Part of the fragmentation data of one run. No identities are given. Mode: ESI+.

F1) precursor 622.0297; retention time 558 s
81.0676=3
123.0126=4
131.0940=3
157.1267=3
175.1359=3
184.0780=3
193.1323=4
243.9415=9
245.9380=6
247.9360=5
248.8953=3
289.9391=4
291.2249=3
314.9533=4
329.9601=4
339.2812=3
352.9367=3
353.9648=4
440.3092=4
457.9933=4
478.8602=4
478.9974=4
539.9957=5
558.0153=3
564.6647=3
619.3754=15
620.3898=5
622.0304=100

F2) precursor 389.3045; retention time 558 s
125.0989=5
179.9818=6
289.9959=4
342.2151=6
344.7729=3
364.2749=7
368.8020=8
382.2216=3
387.1984=34
387.2859=7
387.3301=6
389.3035=100

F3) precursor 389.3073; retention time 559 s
125.0005=8
137.9863=4
163.0221=7
164.9482=7
185.0816=9
224.9767=11
295.2816=7
304.8668=8
307.2473=7
341.1870=9
353.0963=6
357.8035=7
387.1966=14
389.3017=100

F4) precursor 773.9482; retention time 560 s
121.0286=11
126.0551=23
138.0573=36
144.0651=18
184.0770=65
186.0759=49
187.0766=9
204.0889=72
252.2659=11
256.0848=11
264.2729=100
265.2744=40
274.0921=29
292.1035=12
308.2983=9
366.1419=81
367.1420=17
385.2754=26
389.3062=21
392.2971=9
548.5441=31
549.5374=9
566.5469=14
567.5557=11
629.5268=12
693.9945=8
710.5946=20
771.5601=8

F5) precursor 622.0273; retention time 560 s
87.0437=4
123.0809=3
123.9973=3
125.0058=3
150.9732=3
173.0325=3
183.9592=3
184.9675=3
245.9364=8
267.9449=3
274.0928=4
288.9305=3
289.9467=3
292.1038=3
303.0238=3
313.9335=3
413.8369=3
449.2722=3
499.5619=5
540.0029=4
540.0424=4
549.7887=3
557.2495=4
558.0219=4
589.4825=3
619.3611=14
619.4514=6
622.0303=100

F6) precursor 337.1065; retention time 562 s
96.0913=14
119.0874=7
152.9925=6
170.1607=11
208.9589=9
214.8745=11
296.8999=7
298.3476=7
299.0118=10
303.9759=7
314.9805=9
321.2156=9
326.8946=7
335.2204=20
337.1049=100

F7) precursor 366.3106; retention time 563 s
184.0750=100
185.0785=7
264.2700=70
265.2708=11
267.2661=4
357.3030=34
357.8069=17

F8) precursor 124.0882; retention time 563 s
78.0343=8
80.0512=8
124.0910=100

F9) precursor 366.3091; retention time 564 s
86.0970=5
125.0038=6
184.0754=100
185.0784=8
264.2218=4
264.2695=73
265.2738=11
357.3036=53
357.8045=20
358.3095=5

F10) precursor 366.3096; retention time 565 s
125.0006=8
184.0752=100
264.2687=53
265.2722=13
357.3055=16

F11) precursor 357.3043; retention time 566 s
115.9643=6
125.0042=6
125.1387=10
135.9656=12
143.0809=8
146.0948=6
184.0229=12
184.0743=84
185.0723=29
224.1731=11
264.2704=100
265.2712=20
284.2860=6
310.0735=7
338.3440=11
351.8233=9
355.1733=6
355.2791=17
357.3073=15

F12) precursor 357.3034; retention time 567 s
79.0490=7
86.0924=6
97.1009=7
107.9614=5
137.0266=7
137.1329=4
170.0696=6
184.0748=100
264.2695=49
265.2505=6
267.2693=4
284.2962=6
312.0188=4
350.8263=5
355.2212=6
355.2801=16
355.3604=7
357.3078=11

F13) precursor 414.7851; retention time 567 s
123.1176=15
125.0022=12
164.9957=10
181.0575=7
184.0530=14
184.0742=100
185.0814=12
205.0497=10
240.0429=8
256.0069=11
259.0165=10
274.0349=8
293.1351=9
301.6741=9
303.1611=7
341.3060=8
342.2226=8
349.3426=8
385.2748=10
387.8626=7
394.2720=19
394.7726=13
395.2696=11
402.2307=8
402.7744=8
403.2706=85
403.7715=27
404.2691=19

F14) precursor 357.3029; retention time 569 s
81.0706=12
83.0831=8
86.1012=11
95.0862=13
124.9996=28
150.0929=10
151.1409=9
184.0744=89
185.0775=16
212.9002=7
213.1598=10
247.0693=7
264.2737=100
265.2770=30
266.2834=9
284.3012=30
299.1121=8
300.9462=7
310.3098=8
333.8246=7
338.3440=7
351.8093=9
355.2871=12
355.3875=14
357.3035=63

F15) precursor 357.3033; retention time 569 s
106.0287=5
125.0006=4
184.0757=100
185.0792=9
261.0685=5
264.2724=57
265.2507=4
270.1370=8
284.2913=14
285.3004=6
309.3048=7
331.9203=6
355.1816=4
355.2419=4
355.2855=4
355.3896=5
357.3048=16

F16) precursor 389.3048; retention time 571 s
144.0822=1
170.8908=1
275.1115=1
341.1894=3
367.6507=1
378.4040=1
386.3052=2
387.1195=1
387.2050=4
387.3239=2
389.3034=100

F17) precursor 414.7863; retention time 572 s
125.0042=6
172.9580=7
184.0759=100
200.9423=9
208.0169=7
210.9294=7
225.0717=9
252.0852=6
259.9998=10
264.2693=9
274.1348=7
294.1459=14
310.6739=7
365.2113=6
383.7580=7
385.2690=6
386.2538=11
390.4529=6
394.2549=9
394.2893=8
394.7621=6
395.2607=10
398.0521=10
403.2734=55
403.7840=33
404.2841=13
404.7602=8
405.2661=10

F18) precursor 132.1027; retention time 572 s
86.0919=82
92.9505=33
97.0143=78
98.0071=40
102.0125=24
103.9882=22
106.0142=24
110.0165=35
111.0221=75
112.0242=81
115.9642=100
120.0233=42
121.0261=45
121.9669=52
123.9643=25
132.1057=90

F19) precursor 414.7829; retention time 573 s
93.0722=11
125.0007=20
130.9988=11
149.0150=13
162.9892=11
184.0757=100
185.0811=14
194.9407=11
210.0501=10
238.1001=13
239.1384=13
256.0928=10
293.1506=12
294.1302=21
346.2111=15
349.8846=11
369.1853=12
385.7596=13
386.6776=11
394.2734=33
394.7929=11
402.2596=12
403.2722=93
403.7778=45
404.2713=19
404.7770=36
406.2725=11
412.4777=14

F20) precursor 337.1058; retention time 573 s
88.0768=22
159.1203=21
168.0942=12
177.1225=11
177.9931=13
274.8360=19
288.9652=13
295.1680=20
308.8757=15
335.2836=10
337.1073=100

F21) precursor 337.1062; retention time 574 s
83.0516=10
83.0873=13
95.0279=13
111.1201=16
157.0326=10
167.1281=13
174.9909=11
181.1255=11
183.0582=9
184.1146=11
221.1541=9
251.8878=11
263.2190=12
317.2884=16
331.2140=5
335.1780=12
335.2240=12
337.1084=100

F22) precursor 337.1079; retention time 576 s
87.0650=7
135.1176=5
201.1411=8
212.2024=5
293.2619=7
295.2052=11
295.9144=10
321.3225=6
335.2069=5
337.1058=100

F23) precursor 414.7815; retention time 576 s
107.9658=13
124.9982=16
128.0699=13
138.0577=15
157.9892=12
174.0410=20
183.9921=17
184.0735=89
200.0154=13
216.0699=14
240.0320=16
260.0196=13
266.0570=12
294.1665=23
385.2617=25
385.7716=23
392.7934=22
393.2716=16
394.2698=15
399.2657=16
401.7706=16
403.2765=100
403.7764=55
404.2769=32
404.7732=25
405.2684=24
407.2886=16
413.2791=14

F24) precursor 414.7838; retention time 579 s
86.0993=16
111.1217=18
155.1857=15
166.0657=17
184.0759=73
185.0399=13
189.0046=19
195.9919=15
237.0648=12
293.1550=15
293.6761=19
296.9856=13
313.1878=15
314.7784=15
319.1929=15
351.7283=14
372.7461=15
394.2442=22
394.2767=42
394.7057=13
394.7715=33
395.2881=18
398.2654=18
403.2334=21
403.2735=100
403.7748=24
404.2412=12
412.4757=13

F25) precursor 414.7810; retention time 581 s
107.0856=12
112.1306=18
125.0014=24
159.0071=15
184.0714=100
191.0351=17
198.0491=13
243.9449=12
258.0142=11
272.0764=17
287.1604=11
293.1689=11
294.1653=13
295.1620=16
300.1632=10
302.1574=15
303.1547=13
385.2013=11
385.2584=20
394.7649=11
403.2762=72
403.7686=82
404.2775=31
404.7794=12
405.7683=11
411.2846=13
412.3606=11
414.7863=19

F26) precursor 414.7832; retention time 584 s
86.0964=11
125.0040=12
184.0745=53
198.9458=12
200.0500=11
223.1012=12
256.0675=13
258.0080=22
296.1116=12
313.0071=16
332.2891=12
334.1532=13
362.9084=12
385.2509=35
385.7689=25
392.7604=14
393.2659=12
394.2630=45
394.7648=16
395.2743=17
398.9837=12
402.2653=12
403.2691=100
403.7670=30
404.2771=57
404.7675=23
405.2725=24
405.7704=12

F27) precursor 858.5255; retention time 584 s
121.0634=7
146.1044=8
155.0132=7
182.1164=7
184.0771=28
208.0012=100
209.9910=6
305.9803=17
306.9875=8
313.2834=11
371.2200=6
443.2612=7
445.2506=6
453.0032=6
589.3876=8
599.5037=77
600.5244=16
651.4690=8
651.5372=11
653.5527=7
673.5234=34
674.5059=9
771.4871=7
854.5052=16
855.5294=10
856.4854=7
856.5918=8
858.5161=85

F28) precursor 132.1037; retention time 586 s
88.0023=33
89.0041=28
90.0717=28
97.0084=31
106.0164=25
108.9107=16
109.0179=100
111.0229=91
112.0186=74
112.9659=12
115.9657=30
116.9734=47
120.0224=26
121.0223=35
132.1050=89

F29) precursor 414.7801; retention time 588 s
93.0772=9
154.0603=9
157.0181=10
168.0064=14
180.9952=12
181.0256=11
184.0753=71
198.0121=10
206.0514=10
212.9587=10
228.0548=10
300.1625=17
309.9206=10
320.1876=13
333.0532=10
385.2678=27
385.3347=17
394.2644=13
395.2605=11
403.2286=10
403.2751=100
403.7781=17
404.2431=12
404.2760=31
404.7597=12
405.2654=10
410.0615=11
412.3437=10

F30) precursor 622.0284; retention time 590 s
106.0724=3
157.1391=4
175.1301=3
212.9160=4
228.9305=3
229.9272=2
268.2186=2
273.0195=3
274.9348=3
293.0984=3
338.2080=3
349.9538=3
373.7291=3
413.9860=3
414.9792=6
455.9809=3
456.9908=3
476.0028=3
515.3259=3
540.0029=4
558.0267=6
573.3455=3
589.7357=3
618.4913=3
619.3629=14
619.4362=3
620.3599=3
622.0279=100

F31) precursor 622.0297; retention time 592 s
104.0947=3
118.0939=3
125.0159=3
190.1261=3
204.1293=2
204.9792=2
232.9443=2
243.9497=3
245.9378=3
252.1069=3
287.9523=2
290.9091=2
298.8511=2
306.2224=2
339.1523=3
351.9536=2
393.9832=4
492.1769=3
540.0082=10
551.7967=2
557.9571=3
558.0116=3
564.6115=2
618.4226=2
619.3777=10
620.3653=8
620.4373=2
622.0322=100

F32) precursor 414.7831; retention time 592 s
134.9922=10
154.9893=11
155.0058=14
157.1032=12
179.0167=9
184.0785=100
185.0355=12
206.0365=13
208.0247=12
260.0100=20
270.0026=13
276.1198=10
288.1525=10
302.1600=10
318.0061=10
328.1978=11
339.2316=10
355.0743=11
386.2594=15
394.2654=38
395.4384=10
400.0035=14
403.2143=10
403.2752=61
403.7163=15
403.7712=31
404.2782=18
413.2637=23

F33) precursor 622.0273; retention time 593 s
87.0434=4
135.0018=4
207.9836=3
242.2902=4
245.9447=5
246.9310=4
247.9354=5
248.9178=3
264.2521=3
267.9309=4
288.9195=3
331.9594=3
354.9495=4
387.9132=3
393.9937=4
413.9765=4
475.8951=4
475.9955=5
477.9980=7
539.9946=4
541.0076=4
558.0284=3
561.4370=3
581.4608=5
595.0057=3
619.3716=16
620.3742=4
622.0281=100

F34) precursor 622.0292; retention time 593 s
81.0365=4
82.0738=3
172.0989=4
180.0172=4
205.9250=4
229.9574=3
238.9100=5
241.9296=3
245.9365=3
269.9396=6
284.2788=4
285.9489=3
352.9453=3
394.9742=5
413.9805=7
414.9642=4
415.9720=8
455.9937=4
475.9909=8
477.9993=5
538.7955=3
539.9984=8
558.0149=6
581.5532=3
581.7397=4
619.3703=14
620.3689=6
622.0250=100

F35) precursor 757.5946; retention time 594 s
184.0751=100
185.0798=5
367.3208=9
390.2798=5
754.5803=8
757.6017=7

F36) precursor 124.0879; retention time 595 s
123.0576=63
123.0938=11
124.0588=14
124.0880=100

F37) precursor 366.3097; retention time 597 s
83.0869=4
93.0709=4
109.1009=8
121.0965=6
125.0019=6
184.0739=77
204.0882=12
218.8680=4
223.2317=8
251.8644=7
263.1948=4
264.2715=100
265.2786=9
266.2747=5
267.2681=5
315.2555=6
322.2692=5
357.2690=5
357.3082=46

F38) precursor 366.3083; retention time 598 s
85.1043=5
125.0008=4
184.0745=100
185.0768=8
264.2691=51
265.2719=20
357.3038=20
357.8051=13

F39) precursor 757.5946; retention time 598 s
125.0006=5
184.0749=100
185.0789=7
367.3214=12
754.5847=7
757.5859=6

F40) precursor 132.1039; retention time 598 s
74.9361=17
86.0956=53
87.0992=24
87.1133=26
88.0413=21
97.0106=50
98.0037=29
100.0171=30
106.0155=37
109.0173=19
115.9630=42
120.0272=19
132.1047=100

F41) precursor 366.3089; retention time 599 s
79.0465=5
86.0994=5
113.0968=5
125.0011=13
183.9936=6
184.0756=100
185.0859=6
186.0793=6
206.9442=5
224.1776=4
264.2706=67
265.2742=19
267.2782=4
284.2978=10
329.7710=4
347.2808=4
357.3057=19
357.8028=11

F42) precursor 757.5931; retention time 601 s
125.0016=4
184.0754=100
185.0791=5
367.3246=13
390.2783=6
757.5935=4

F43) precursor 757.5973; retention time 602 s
184.0746=100
367.3211=12
368.3259=4

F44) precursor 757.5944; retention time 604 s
125.0017=5
184.0753=100
367.3230=15
390.2769=6
754.5710=5
757.5980=5

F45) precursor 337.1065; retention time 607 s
80.9508=13
141.1649=8
190.8778=10
192.8714=17
200.8709=16
221.0038=6
221.1127=14
223.1470=8
226.2206=8
289.1486=16
291.2230=9
321.3237=13
322.3174=7
335.1242=8
337.1065=100

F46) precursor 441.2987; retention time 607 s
117.9394=7
140.9875=5
142.9999=5
145.0190=5
155.0208=7
175.1498=4
176.0112=6
182.1236=7
184.0745=16
236.0338=6
259.9789=5
269.0087=7
291.1937=4
298.9200=6
300.2568=8
329.1233=6
329.1836=6
339.1214=7
340.0522=9
351.7674=6
353.1346=4
360.3676=6
396.3603=9
398.9811=6
421.7300=5
439.4138=5
441.2959=100

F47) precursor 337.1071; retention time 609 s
97.1033=11
247.1372=6
255.1177=9
291.2576=6
319.2914=7
335.1449=8
335.2159=9
337.1075=100

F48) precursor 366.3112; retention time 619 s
81.0725=10
86.0950=7
109.1006=7
118.9580=7
127.1502=6
141.1671=8
147.1231=6
161.1481=10
165.1341=9
166.1711=6
184.0753=100
185.8945=9
204.0936=7
224.1671=7
252.8693=6
262.2540=8
264.2705=63
265.2718=11
282.3251=8
283.3294=7
284.2945=8
308.3408=9
336.0246=7
357.3043=23
357.8115=25
358.8253=12
364.1564=7
364.3011=6

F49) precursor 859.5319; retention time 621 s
93.0729=10
161.1292=9
184.0747=48
185.0806=10
203.1803=14
207.9994=100
209.0054=11
305.9804=8
313.2765=17
314.2811=14
385.2693=23
599.5066=88
600.5095=28
601.5142=13
651.5366=11
671.5064=56
672.5106=35
673.5159=29
674.5203=19
691.3981=7
771.5012=11
797.5120=11
855.5651=14
856.5014=24
856.5660=18
857.5029=16
857.5710=16
859.5258=51

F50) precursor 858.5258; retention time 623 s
112.0844=11
146.9852=14
175.1499=10
184.0751=100
203.1344=10
203.1836=11
207.9989=82
239.2357=10
306.9894=10
313.2730=16
599.5046=97
600.5104=25
601.5101=19
651.5435=27
652.5457=10
671.4988=77
672.5007=28
673.5156=56
674.5242=17
797.5226=17
798.5047=11
854.5306=25
854.5814=20
855.4628=10
855.5907=18
856.4772=14
856.5850=43
858.5208=95

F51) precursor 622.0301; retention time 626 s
212.9126=3
227.9212=3
245.9437=3
246.9221=5
265.9500=4
268.9863=4
285.9437=3
287.9601=3
291.9376=3
306.9449=3
328.9095=3
331.9577=4
351.9659=3
371.9726=3
393.9729=6
411.9815=8
415.9775=4
455.9893=7
475.9928=3
512.9680=3
540.0200=6
545.4128=3
573.3671=3
619.3636=13
619.4296=4
620.3665=4
620.5147=4
622.0291=100

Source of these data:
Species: Mus musculus
MS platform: maXis
Material: brain
Treatment: poly I:C, Streptococcus
Title: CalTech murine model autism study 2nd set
